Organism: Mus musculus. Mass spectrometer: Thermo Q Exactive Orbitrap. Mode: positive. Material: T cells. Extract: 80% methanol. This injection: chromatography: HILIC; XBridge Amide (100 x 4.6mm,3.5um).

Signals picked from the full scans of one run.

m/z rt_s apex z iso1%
386.025 689 3.2e4 - -
193.961 689 3.2e4 - -
124.922 689 3.1e4 - -
174.132 689 2.4e4 - -
136.946 691 4.0e5 - -
136.934 691 3.8e5 - -
336.889 691 2.7e5 - -
702.070 691 2.5e5 - -
122.924 691 2.1e5 - -
234.929 691 1.7e5 - -
234.907 691 1.5e5 - -
470.806 691 1.3e5 - -
79.992 691 1.1e5 - -
234.927 691 1.1e5 - -
330.818 691 9.6e4 - -
436.808 691 8.2e4 - -
123.920 691 7.5e4 - -
176.883 691 7.4e4 - -
266.839 691 7.4e4 - -
174.896 691 7.2e4 - -
234.933 691 6.9e4 - -
116.891 691 6.7e4 - -
192.906 691 6.5e4 - -
438.787 691 5.8e4 - -
310.828 691 5.5e4 - -
204.906 691 5.0e4 - -
226.155 691 4.7e4 - -
278.951 691 4.3e4 - -
268.836 691 4.0e4 - -
237.979 691 3.6e4 - -
476.743 691 3.3e4 - -
314.805 691 3.2e4 - -
332.816 691 3.1e4 - -
312.826 691 2.8e4 - -
132.143 691 2.3e4 - -
264.927 692 3.8e5 - -
193.998 692 3.8e5 - -
274.852 692 3.8e5 - -
238.913 692 3.7e5 - -
114.893 692 3.6e5 - -
140.936 692 2.7e5 - -
432.850 692 2.6e5 - -
530.826 692 2.6e5 - -
336.852 692 2.6e5 - -
308.849 692 2.6e5 - -
276.831 692 2.0e5 - -
374.808 692 1.9e5 - -
210.872 692 1.9e5 - -
414.214 692 1.7e5 - -
140.917 692 1.6e5 - -
532.805 692 1.6e5 - -
628.801 692 1.6e5 - -
168.862 692 1.5e5 - -
626.823 692 1.4e5 - -
630.779 692 1.4e5 - -
220.901 692 1.4e5 - -
310.847 692 1.3e5 - -
205.961 692 1.3e5 - -
434.829 692 1.3e5 - -
305.990 692 1.3e5 - -
232.841 692 1.2e5 - -
532.825 692 1.1e5 - -
212.870 692 1.1e5 - -
276.850 692 1.1e5 - -
434.848 692 1.1e5 - -
238.875 692 1.1e5 - -
151.951 692 1.0e5 - -
165.967 692 1.0e5 - -
376.787 692 8.8e4 - -
274.105 692 8.0e4 - -
338.850 692 7.8e4 - -
534.804 692 7.3e4 - -
632.759 692 7.2e4 - -
121.016 692 7.0e4 - -
77.926 692 7.0e4 - -
291.974 692 6.7e4 - -
138.932 692 6.5e4 - -
314.787 692 6.5e4 - -
472.785 692 5.9e4 - -
294.929 692 5.3e4 - -
486.837 692 5.2e4 - -
632.781 692 5.1e4 - -
406.826 692 4.9e4 - -
630.802 692 4.6e4 - -
252.805 692 4.6e4 - -
436.827 692 4.4e4 - -
666.757 692 4.1e4 - -
294.879 692 4.1e4 - -
140.942 692 3.8e4 - -
628.823 692 3.7e4 - -
236.008 692 3.7e4 - -
364.902 692 3.6e4 - -
222.900 692 3.6e4 - -
634.739 692 3.3e4 - -
136.935 694 4.6e5 - -
132.097 694 2.9e5 - -
338.831 694 1.5e5 - -
362.904 694 1.5e5 - -
180.871 694 1.4e5 - -
318.878 694 9.9e4 - -
534.785 694 7.8e4 - -
310.008 694 7.6e4 - -
198.959 694 7.5e4 - -
250.808 694 7.1e4 - -
434.866 694 7.0e4 - -
241.998 694 6.6e4 - -
376.805 694 6.3e4 - -
136.952 694 6.0e4 - -
259.176 694 5.8e4 - -
195.996 694 5.3e4 - -
80.987 694 5.1e4 - -
330.937 694 5.0e4 - -
410.985 694 4.8e4 - -
348.784 694 4.7e4 - -
340.829 694 4.6e4 - -
94.926 694 4.5e4 - -
312.808 694 4.3e4 - -
726.776 694 3.4e4 - -
136.936 696 3.3e5 - -
206.982 696 1.4e5 - -
212.851 696 9.4e4 - -
234.901 696 7.2e4 - -
208.997 696 7.2e4 - -
278.829 696 5.5e4 - -
332.910 696 4.2e4 - -
388.860 696 4.0e4 - -
536.784 696 3.5e4 - -
512.874 697 1.3e5 - -
358.834 697 5.9e4 - -
118.083 697 5.9e4 - -
612.828 697 4.8e4 - -
95.024 697 2.8e4 - -
414.896 699 5.0e5 - -
356.854 699 1.9e5 - -
318.899 699 1.9e5 - -
416.894 699 1.7e5 - -
258.878 699 1.6e5 - -
79.992 699 1.1e5 - -
276.908 699 9.6e4 - -
216.868 699 9.1e4 - -
416.876 699 8.6e4 - -
314.844 699 7.8e4 - -
514.852 699 6.9e4 - -
454.832 699 6.2e4 - -
152.888 699 5.5e4 - -
97.076 699 4.3e4 - -
514.872 699 4.0e4 - -
339.069 699 3.8e4 - -
214.118 699 2.7e4 - -
340.881 701 3.4e5 - -
400.920 701 1.7e5 - -
496.900 701 1.5e5 - -
248.953 701 1.4e5 - -
133.107 701 7.1e4 - -
194.899 701 6.5e4 - -
480.926 702 3.1e5 - -
96.922 702 2.6e5 - -
302.925 702 1.8e5 - -
242.904 702 1.7e5 - -
184.920 702 1.5e5 - -
80.954 702 1.1e5 - -
260.934 702 9.4e4 - -
326.904 702 9.1e4 - -
330.956 702 8.3e4 - -
98.919 702 8.0e4 - -
132.085 702 6.8e4 - -
84.911 702 5.6e4 - -
447.067 702 5.2e4 - -
180.987 704 5.2e5 - -
324.907 704 5.2e5 - -
146.925 704 3.3e5 - -
428.036 704 2.5e5 - -
406.910 704 2.3e5 - -
178.925 704 1.4e5 - -
178.024 704 1.4e5 - -
160.959 704 1.1e5 - -
488.913 704 9.2e4 - -
466.931 704 8.7e4 - -
152.975 704 7.0e4 - -
163.972 704 6.6e4 - -
163.991 704 6.4e4 - -
232.980 706 3.4e5 - -
192.039 706 3.1e5 - -
226.930 706 3.1e5 - -
266.923 706 2.8e5 - -
450.957 706 2.8e5 - -
260.928 706 2.5e5 - -
450.017 706 2.3e5 - -
310.912 706 2.3e5 - -
168.946 706 1.7e5 - -
562.929 706 1.5e5 - -
342.930 706 1.4e5 - -
392.915 706 1.4e5 - -
548.934 706 1.4e5 - -
570.916 706 1.3e5 - -
734.920 706 1.1e5 - -
534.940 706 1.0e5 - -
356.045 706 9.7e4 - -
288.930 706 9.6e4 - -
652.918 706 8.8e4 - -
274.043 706 8.8e4 - -
218.917 706 8.6e4 - -
284.889 706 8.2e4 - -
452.936 706 7.8e4 - -
243.996 706 7.4e4 - -
532.960 707 4.1e5 - -
554.942 707 4.0e5 - -
636.944 707 2.7e5 - -
472.939 707 2.6e5 - -
132.098 707 2.4e5 - -
628.957 707 2.4e5 - -
314.982 707 2.3e5 - -
718.946 707 2.2e5 - -
270.957 707 1.9e5 - -
800.949 707 1.9e5 - -
234.025 707 1.3e5 - -
472.000 707 1.3e5 - -
614.961 707 1.3e5 - -
262.925 707 1.2e5 - -
396.985 707 1.2e5 - -
556.921 707 1.0e5 - -
520.945 707 9.9e4 - -
638.922 707 8.0e4 - -
493.982 707 7.9e4 - -
478.989 707 7.2e4 - -
616.939 707 7.2e4 - -
720.924 707 5.5e4 - -
474.918 707 5.4e4 - -
104.988 709 4.5e5 - -
202.943 709 1.6e5 - -
146.024 709 1.5e5 - -
310.931 709 1.2e5 - -
104.980 709 1.1e5 - -
424.933 709 6.9e4 - -
406.968 709 6.8e4 - -
392.934 709 6.3e4 - -
142.948 711 7.7e4 - -
121.065 711 7.5e4 - -
776.987 712 2.5e5 - -
105.038 712 1.7e5 - -
583.962 712 1.2e5 - -
858.990 714 1.8e5 - -
624.929 714 1.0e5 - -
505.953 714 9.3e4 - -
162.998 714 9.0e4 - -
123.084 714 7.8e4 - -
190.003 714 7.6e4 - -
222.005 714 5.6e4 - -
694.986 716 4.2e5 1 22
268.915 716 2.2e5 - -
669.959 716 1.5e5 - -
164.930 716 1.4e5 - -
882.951 716 1.4e5 - -
228.992 716 1.1e5 - -
354.959 716 1.1e5 - -
788.932 716 8.8e4 - -
176.029 717 4.6e5 - -
120.003 717 2.1e5 - -
104.980 717 1.9e5 - -
121.974 717 1.9e5 - -
148.023 717 1.9e5 - -
535.476 717 1.6e5 - -
257.037 717 1.4e5 - -
350.918 717 1.2e5 - -
777.991 717 1.0e5 - -
256.998 717 8.6e4 - -
802.928 717 7.1e4 - -
378.920 717 6.9e4 - -
175.034 719 1.9e5 - -
164.948 721 2.5e5 - -
105.004 721 2.0e5 - -
217.092 721 1.9e5 - -
710.959 721 1.6e5 - -
77.969 721 1.3e5 - -
245.957 721 1.1e5 - -
410.939 721 9.0e4 - -
246.933 721 8.7e4 - -
86.060 721 6.8e4 - -
246.951 722 4.9e5 - -
104.981 722 2.2e5 - -
82.945 722 2.1e5 - -
187.027 722 1.2e5 - -
890.938 722 1.0e5 - -
278.944 722 1.0e5 - -
186.926 722 8.8e4 - -
751.961 722 8.8e4 - -
104.963 722 7.6e4 - -
404.972 722 7.5e4 - -
174.014 724 2.0e5 - -
855.499 724 1.9e5 - -
169.980 724 1.6e5 - -
216.022 724 1.3e5 - -
269.048 724 1.3e5 - -
162.014 724 9.8e4 - -
681.994 724 8.1e4 - -
300.988 724 6.8e4 - -
128.948 725 1.4e5 - -
103.123 725 9.5e4 - -
186.959 725 9.2e4 - -
203.139 725 8.8e4 - -
514.923 725 7.9e4 - -
292.052 725 7.1e4 - -
78.031 727 1.3e5 - -
268.966 727 1.1e5 - -
149.018 727 8.3e4 - -
209.092 727 7.9e4 - -
322.970 729 2.2e5 - -
210.050 729 1.8e5 - -
780.980 729 1.4e5 - -
436.962 730 3.4e5 - -
134.019 730 2.6e5 - -
136.006 730 2.1e5 - -
351.030 730 1.7e5 - -
164.029 730 1.4e5 - -
156.985 730 8.9e4 - -
188.975 732 2.3e5 - -
541.994 732 1.1e5 - -
203.977 732 1.0e5 - -
352.980 734 2.9e5 - -
105.046 734 2.4e5 - -
105.038 734 2.0e5 - -
392.027 734 1.8e5 - -
218.009 734 1.6e5 - -
284.993 734 1.2e5 - -
132.003 734 7.7e4 - -
622.950 735 4.7e5 - -
704.952 735 3.9e5 - -
326.056 735 3.6e5 - -
146.025 735 2.9e5 - -
821.983 735 1.6e5 - -
126.055 735 1.3e5 - -
62.486 735 6.9e4 - -
539.972 737 5.1e5 - -
825.977 737 4.0e5 - -
575.976 737 3.8e5 - -
65.013 737 3.5e5 - -
187.009 737 3.3e5 - -
616.976 737 3.2e5 - -
457.969 737 3.0e5 - -
269.022 737 2.8e5 - -
703.474 737 2.6e5 - -
808.936 737 2.3e5 - -
739.980 737 2.2e5 - -
492.942 737 1.7e5 - -
486.975 737 1.6e5 - -
682.969 737 1.4e5 - -
256.017 737 1.3e5 - -
63.109 737 5.9e4 - -
186.966 739 4.0e5 - -
186.981 739 3.9e5 - -
104.980 739 3.1e5 - -
146.013 739 2.9e5 - -
435.986 739 2.3e5 - -
64.010 739 2.2e5 - -
247.016 739 1.7e5 - -
550.949 739 1.7e5 - -
580.958 739 1.6e5 - -
644.931 739 1.5e5 - -
792.962 739 1.3e5 - -
105.021 739 1.1e5 - -
414.955 739 8.8e4 - -
62.060 739 8.4e4 - -
187.012 740 2.2e5 - -
673.951 740 2.1e5 - -
354.008 740 1.6e5 - -
120.987 740 1.6e5 - -
269.026 740 1.6e5 - -
498.469 740 1.6e5 - -
284.009 740 1.5e5 - -
64.022 740 1.4e5 - -
586.079 740 1.4e5 - -
645.997 740 1.3e5 - -
229.025 742 4.8e5 - -
144.985 742 4.7e5 - -
568.977 742 4.5e5 - -
895.999 742 3.4e5 - -
600.968 742 3.3e5 - -
187.023 742 2.6e5 - -
755.953 742 2.4e5 - -
582.994 742 2.3e5 - -
105.004 742 2.3e5 - -
486.488 742 2.2e5 - -
410.956 742 2.1e5 - -
300.012 742 2.0e5 - -
129.957 742 2.0e5 - -
868.955 742 1.9e5 - -
272.006 742 1.9e5 - -
569.967 742 1.7e5 - -
726.933 742 1.5e5 - -
555.966 742 1.5e5 - -
186.971 742 1.3e5 - -
177.069 742 1.3e5 - -
769.001 742 1.2e5 - -
622.974 742 1.1e5 - -
68.995 742 7.1e4 - -
90.977 744 3.1e5 - -
458.945 744 2.9e5 - -
106.039 744 2.8e5 - -
714.954 744 2.6e5 - -
814.498 744 2.5e5 - -
